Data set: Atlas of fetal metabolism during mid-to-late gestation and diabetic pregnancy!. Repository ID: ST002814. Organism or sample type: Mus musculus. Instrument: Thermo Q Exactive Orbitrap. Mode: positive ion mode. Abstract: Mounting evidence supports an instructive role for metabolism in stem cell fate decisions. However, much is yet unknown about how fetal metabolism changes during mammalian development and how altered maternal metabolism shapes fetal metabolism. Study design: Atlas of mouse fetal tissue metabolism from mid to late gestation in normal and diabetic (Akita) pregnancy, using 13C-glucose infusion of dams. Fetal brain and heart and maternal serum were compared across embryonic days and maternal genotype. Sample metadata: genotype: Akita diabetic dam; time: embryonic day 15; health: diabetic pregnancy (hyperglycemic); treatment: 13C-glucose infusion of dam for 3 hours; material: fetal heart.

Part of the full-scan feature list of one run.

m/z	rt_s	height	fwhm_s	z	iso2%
212.106	327	1.2e5	44	-	-
444.137	327	1.0e5	19	1	-
222.097	327	9.5e4	38	-	-
412.140	327	8.9e4	22	-	-
431.064	327	8.5e4	19	-	-
501.056	327	8.0e4	22	-	-
623.125	327	8.0e4	19	-	-
232.094	327	7.5e4	16	-	-
119.070	327	7.1e4	25	-	-
204.087	327	7.1e4	35	-	-
409.082	327	5.7e4	19	-	-
116.144	327	5.1e4	25	-	-
439.054	327	5.1e4	22	-	-
527.052	327	4.7e4	22	-	-
634.167	327	4.3e4	19	-	-
509.042	327	4.2e4	25	-	-
82.989	327	4.1e4	22	-	-
295.129	327	3.8e4	25	-	-
308.091	327	3.6e4	35	-	-
101.060	327	3.3e4	25	-	-
408.088	327	3.0e4	13	-	-
246.110	327	2.9e4	16	-	-
168.069	327	2.8e4	89	-	-
469.049	327	2.4e4	13	-	-
642.152	327	2.4e4	13	-	-
394.092	327	2.3e4	28	-	-
322.126	327	2.2e4	19	-	-
430.068	327	2.2e4	13	-	-
487.060	327	2.2e4	13	-	-
159.065	327	2.1e4	13	-	-
316.985	327	2.1e4	13	-	-
264.061	327	1.9e4	19	-	-
587.019	327	1.9e4	13	-	-
215.103	327	1.8e4	47	-	-
160.060	327	1.7e4	25	-	-
249.030	327	1.6e4	34	-	-
74.097	327	1.5e4	66	-	-
282.119	331	1.8e5	22	1	-
645.106	331	1.8e5	22	1	-
194.048	331	1.7e5	28	-	-
445.061	331	1.5e5	31	-	-
816.221	331	1.0e5	25	1	-
240.108	331	9.1e4	25	-	-
656.148	331	7.3e4	31	1	-
201.062	331	5.8e4	25	-	-
526.161	331	4.4e4	13	-	-
631.110	331	4.3e4	19	-	-
667.088	331	4.2e4	25	-	-
201.128	331	4.2e4	22	-	-
359.184	331	4.2e4	25	-	-
653.091	331	3.4e4	19	-	-
165.031	331	3.0e4	22	-	-
639.089	331	3.0e4	19	-	-
661.076	331	2.7e4	22	-	-
200.979	331	2.7e4	22	-	-
257.186	331	2.4e4	13	-	-
645.209	331	2.3e4	25	-	-
861.114	331	2.1e4	13	-	-
160.967	331	1.7e4	16	-	-
241.006	331	1.6e4	13	-	-
393.139	331	1.5e4	22	-	-
224.113	334	1.9e5	38	1	-
396.108	334	1.6e5	19	1	-
213.094	334	9.8e4	79	-	-
422.104	334	8.3e4	19	-	-
118.102	334	8.1e4	35	-	-
529.219	334	7.5e4	19	-	-
312.165	334	5.8e4	15	-	-
212.117	334	5.5e4	22	-	-
408.108	334	4.1e4	15	-	-
399.358	334	3.7e4	13	-	-
196.097	334	3.2e4	25	-	-
461.035	334	2.9e4	25	-	-
288.203	334	2.8e4	54	-	-
552.158	334	2.7e4	16	-	-
212.121	334	2.6e4	41	-	-
245.077	334	2.5e4	22	-	-
421.108	334	2.4e4	12	-	-
605.029	334	2.4e4	19	-	-
130.125	334	2.3e4	22	-	-
198.124	334	2.1e4	108	-	-
339.176	334	2.0e4	22	-	-
215.139	334	1.9e4	50	-	-
391.170	334	1.9e4	28	-	-
199.169	334	1.8e4	60	-	-
130.080	334	1.5e4	15	-	-
264.108	334	1.3e4	13	-	-
650.131	334	1.1e4	12	-	-
616.176	337	1.9e5	114	1	11
175.071	337	1.3e5	22	-	-
118.091	337	9.5e4	25	-	-
356.218	337	8.9e4	22	-	-
118.090	337	8.6e4	16	-	-
130.070	337	6.5e4	19	-	-
212.138	337	5.7e4	41	-	-
212.054	337	5.3e4	47	-	-
147.076	337	5.2e4	44	-	-
244.111	337	3.5e4	19	-	-
201.060	337	3.4e4	25	-	-
368.217	337	3.2e4	22	-	-
292.150	337	3.0e4	16	-	-
404.985	337	2.6e4	38	-	-
500.082	337	2.5e4	12	-	-
467.043	337	2.5e4	34	-	-
351.176	337	1.9e4	12	-	-
158.045	337	1.8e4	19	-	-
195.097	337	1.7e4	15	-	-
332.185	337	1.6e4	25	-	-
201.032	337	1.3e4	19	-	-
212.127	340	1.6e5	16	-	-
84.081	340	7.4e4	22	-	-
733.254	340	6.7e4	25	1	-
212.075	340	6.2e4	28	-	-
278.123	340	5.5e4	22	-	-
212.015	340	4.8e4	51	-	-
282.083	340	3.9e4	25	-	-
206.139	340	3.6e4	19	-	-
352.170	340	3.2e4	12	-	-
235.092	340	2.9e4	25	-	-
300.191	340	2.8e4	12	-	-
164.074	340	2.8e4	16	-	-
167.154	340	2.7e4	25	-	-
131.083	340	2.5e4	16	-	-
188.092	340	2.4e4	50	-	-
238.074	340	1.9e4	19	-	-
269.135	340	1.9e4	12	-	-
145.097	340	1.7e4	12	-	-
614.180	340	1.7e4	57	-	-
304.150	340	1.5e4	12	-	-
373.137	340	1.3e4	19	-	-
152.057	343	2.1e5	25	-	-
118.082	343	9.3e4	25	-	-
117.067	343	5.9e4	16	-	-
216.123	343	4.1e4	28	-	-
212.071	343	4.0e4	35	-	-
127.050	343	3.0e4	19	-	-
500.296	343	2.3e4	19	-	-
267.058	346	7.4e4	25	-	-
456.103	346	4.9e4	47	-	-
378.132	349	2.2e5	31	1	-
245.149	349	4.6e4	19	-	-
257.074	349	3.1e4	22	-	-
180.159	349	1.5e4	60	-	-
400.114	352	7.7e4	25	-	-
212.058	352	7.6e4	29	-	-
267.120	352	5.3e4	19	-	-
203.139	352	5.2e4	25	-	-
309.147	352	4.5e4	26	-	-
218.113	352	3.4e4	19	-	-
478.146	352	2.4e4	19	-	-
192.123	352	2.1e4	22	-	-
177.087	352	1.9e4	19	-	-
116.079	356	2.3e5	22	-	-
116.064	356	2.2e5	29	-	-
286.176	356	9.6e4	29	-	-
354.202	356	8.9e4	26	-	-
445.164	356	7.6e4	42	-	-
245.106	356	4.4e4	38	-	-
171.089	356	2.6e4	47	-	-
337.160	356	2.2e4	22	-	-
160.097	359	2.3e5	29	-	-
731.239	359	1.8e5	22	1	-
154.026	359	1.0e5	26	-	-
253.116	359	8.9e4	23	-	-
786.163	359	6.2e4	26	1	-
371.122	359	5.8e4	19	-	-
211.105	359	4.7e4	19	-	-
219.134	359	4.5e4	32	-	-
498.280	359	4.4e4	29	-	-
209.069	359	4.2e4	89	-	-
381.179	359	4.2e4	16	-	-
440.205	359	2.3e4	19	-	-
178.035	359	1.8e4	201	-	-
343.233	362	2.1e5	23	1	-
173.092	362	1.5e5	26	-	-
160.034	362	1.4e5	26	-	-
212.176	362	4.8e4	26	-	-
106.087	362	3.0e4	44	-	-
248.124	365	1.5e5	19	-	-
122.100	365	1.2e5	16	-	-
172.120	365	1.1e5	32	-	-
193.095	365	1.0e5	82	-	-
122.062	365	8.3e4	16	-	-
212.108	365	6.8e4	38	-	-
74.061	365	2.4e4	223	-	-
115.051	368	2.3e5	29	-	-
165.055	368	1.9e5	26	-	-
122.118	368	1.8e5	32	-	-
136.076	368	1.7e5	26	-	-
134.081	368	1.6e5	29	-	-
226.045	368	8.4e4	29	-	-
204.063	368	6.8e4	23	-	-
326.014	368	5.6e4	13	-	-
155.043	368	5.2e4	19	-	-
90.055	368	5.1e4	29	-	-
122.189	368	4.7e4	22	-	-
237.196	368	3.6e4	45	-	-
147.044	368	3.6e4	16	-	-
252.048	368	3.1e4	32	-	-
116.044	368	3.0e4	26	-	-
143.081	372	2.2e5	23	-	-
369.213	372	1.8e5	29	-	-
273.122	372	1.7e5	19	-	-
200.058	372	1.6e5	26	-	-
250.144	372	1.2e5	19	-	-
161.092	372	1.0e5	26	-	-
411.145	372	9.1e4	29	-	-
244.129	372	7.0e4	26	-	-
272.079	372	6.3e4	29	-	-
272.126	372	4.5e4	13	-	-
116.097	372	4.2e4	16	-	-
737.249	372	3.9e4	16	-	-
279.101	372	3.5e4	45	-	-
255.155	372	3.4e4	25	-	-
393.154	372	3.3e4	16	-	-
90.092	372	2.9e4	146	-	-
123.078	375	2.0e5	29	-	-
254.123	375	1.6e5	26	-	-
161.946	375	1.3e5	19	-	-
162.277	375	1.1e5	29	-	-
198.089	375	1.1e5	22	-	-
122.090	375	8.8e4	25	-	-
122.071	375	7.1e4	32	-	-
163.137	375	5.1e4	32	-	-
360.212	375	4.4e4	25	-	-
162.202	375	4.2e4	25	-	-
292.186	375	3.4e4	32	-	-
104.059	375	3.3e4	39	-	-
104.083	375	2.8e4	38	-	-
122.085	378	2.0e5	29	-	-
161.130	378	1.6e5	22	-	-
122.064	378	1.5e5	29	-	-
122.101	378	1.2e5	22	-	-
160.106	378	1.1e5	22	-	-
116.144	378	6.5e4	22	-	-
392.095	378	3.9e4	29	-	-
122.072	381	1.2e5	16	-	-
122.091	381	1.0e5	16	-	-
549.221	381	6.5e4	35	1	-
102.092	381	6.5e4	25	-	-
178.107	381	5.1e4	26	-	-
153.138	381	3.3e4	25	-	-
217.107	381	3.2e4	50	-	-
160.154	384	1.4e5	16	-	-
162.095	384	1.3e5	29	-	-
188.035	384	1.2e5	19	-	-
160.145	384	8.6e4	16	-	-
160.118	384	7.7e4	19	-	-
213.063	384	6.5e4	19	-	-
146.980	384	5.9e4	45	-	-
203.102	384	5.8e4	35	-	-
122.062	384	5.7e4	16	-	-
162.022	384	4.9e4	19	-	-
122.046	388	1.5e5	25	-	-
160.188	388	1.2e5	19	-	-
357.213	388	1.1e5	32	-	-
386.099	388	6.8e4	16	-	-
144.102	388	4.1e4	42	-	-
344.134	388	4.1e4	26	-	-
88.058	388	1.8e4	29	-	-
364.117	391	2.1e5	19	1	-
385.128	391	1.3e5	26	-	-
139.018	391	7.6e4	145	-	-
247.129	391	5.7e4	22	-	-
111.056	391	3.5e4	274	-	-
290.269	391	3.2e4	35	-	-
284.294	391	1.9e4	19	-	-
181.008	394	1.0e5	19	-	-
221.018	394	8.1e4	19	-	-
192.123	394	4.6e4	16	-	-
368.131	394	2.9e4	16	-	-
100.076	394	1.9e4	29	-	-
238.092	394	1.8e4	19	-	-
227.212	394	1.3e4	19	-	-
291.021	397	5.3e4	25	-	-
480.127	397	5.2e4	19	-	-
216.063	397	4.7e4	19	-	-
279.118	397	3.3e4	19	-	-
302.100	397	3.1e4	16	-	-
342.202	397	3.1e4	16	-	-
299.305	397	3.0e4	37	-	-
164.067	397	2.8e4	34	-	-
277.199	397	2.3e4	13	-	-
180.159	397	1.9e4	25	-	-
281.266	397	1.9e4	13	-	-
157.086	397	1.6e4	16	-	-
180.044	397	1.5e4	19	-	-
149.128	401	6.3e4	22	-	-
350.121	401	5.1e4	19	-	-
286.114	401	2.7e4	22	-	-
204.087	401	2.7e4	34	-	-
285.013	401	2.5e4	16	-	-
328.106	401	2.2e4	16	-	-
173.021	401	2.2e4	13	-	-
298.096	401	2.2e4	28	-	-
502.109	401	2.0e4	16	-	-
177.087	401	1.4e4	22	-	-
204.098	404	2.1e5	25	1	-
168.077	404	1.8e5	22	-	-
228.053	404	4.5e4	22	-	-
292.035	404	4.2e4	22	-	-
235.092	404	2.6e4	16	-	-
325.035	404	2.4e4	13	-	-
275.135	404	2.3e4	22	-	-
150.058	404	1.5e4	13	-	-
89.071	404	1.1e4	19	-	-
315.158	407	2.3e5	50	1	6
211.088	407	1.4e5	22	-	-
176.128	407	1.0e5	22	-	-
259.092	407	8.2e4	22	-	-
221.042	407	7.0e4	19	-	-
408.143	407	4.6e4	25	-	-
413.097	407	4.6e4	19	-	-
289.049	407	4.3e4	22	-	-
440.206	407	4.3e4	50	-	-
270.119	407	4.3e4	22	-	-
286.149	407	4.1e4	16	-	-
212.136	407	4.0e4	47	-	-
416.156	407	4.0e4	28	-	-
304.087	407	3.7e4	16	-	-
309.042	407	3.3e4	16	-	-
391.173	407	3.2e4	25	-	-
344.089	407	2.9e4	25	-	-
330.129	407	2.9e4	16	-	-
254.069	407	2.8e4	19	-	-
241.129	407	2.3e4	18	-	-
172.097	407	2.0e4	31	-	-
186.097	407	1.9e4	12	-	-
192.086	407	1.7e4	16	-	-
209.987	407	1.6e4	12	-	-
228.232	407	1.5e4	25	-	-
314.144	410	2.3e5	18	-	-
148.097	410	1.9e5	24	-	-
717.060	410	1.8e5	15	-	-
175.060	410	1.6e5	15	-	-
709.072	410	1.6e5	15	-	-
322.106	410	1.5e5	18	1	-
157.050	410	1.5e5	15	-	-
158.154	410	1.4e5	34	-	-
248.113	410	1.1e5	22	-	-
165.076	410	1.0e5	16	-	-
189.106	410	9.3e4	16	-	-
719.057	410	7.3e4	12	-	-
193.071	410	6.8e4	12	-	-
349.117	410	5.9e4	24	-	-
163.060	410	5.8e4	18	-	-
242.123	410	5.6e4	18	-	-
147.065	410	5.1e4	16	-	-
718.021	410	5.0e4	12	-	-
129.055	410	4.9e4	16	-	-
338.050	410	4.7e4	18	-	-
245.113	410	4.6e4	31	-	-
720.019	410	4.3e4	12	-	-
716.024	410	4.2e4	12	-	-
256.139	410	4.1e4	18	-	-
415.142	410	4.1e4	18	-	-
144.065	410	3.9e4	66	-	-
145.049	410	3.8e4	41	-	-
85.029	410	3.6e4	18	-	-
212.112	410	3.5e4	22	-	-
669.180	410	3.4e4	16	-	-
384.149	410	3.3e4	28	-	-
388.107	410	3.1e4	16	-	-
226.109	410	3.0e4	12	-	-
722.016	410	2.9e4	12	-	-
111.044	410	2.9e4	16	-	-
237.076	410	2.8e4	21	-	-
201.016	410	2.7e4	15	-	-
206.133	410	2.5e4	12	-	-
152.093	410	2.5e4	34	-	-
181.033	410	2.5e4	12	-	-
301.142	410	2.5e4	12	-	-
190.082	410	2.3e4	18	-	-
212.149	410	2.3e4	32	-	-
168.069	410	2.3e4	32	-	-
284.188	410	2.2e4	22	-	-
351.158	410	2.2e4	15	-	-
337.036	410	2.1e4	18	-	-
188.092	410	2.0e4	16	-	-
233.075	410	2.0e4	12	-	-
234.108	410	1.9e4	22	-	-
307.059	410	1.8e4	16	-	-
260.160	410	1.6e4	16	-	-
212.087	413	1.9e5	25	-	-
212.084	413	1.7e5	41	-	-
287.144	413	1.5e5	24	1	26
244.048	413	1.1e5	21	-	-
300.129	413	6.3e4	21	-	-
302.144	413	6.3e4	12	-	-
205.118	413	5.6e4	21	-	-
443.137	413	5.6e4	18	-	-
495.222	413	4.6e4	22	-	-
212.053	413	4.5e4	31	-	-
183.044	413	4.3e4	21	-	-
366.116	413	4.0e4	15	-	-
264.108	413	3.9e4	24	-	-
406.132	413	3.6e4	25	-	-
332.074	413	3.6e4	18	-	-
212.139	413	3.4e4	28	-	-
382.200	413	2.9e4	32	-	-
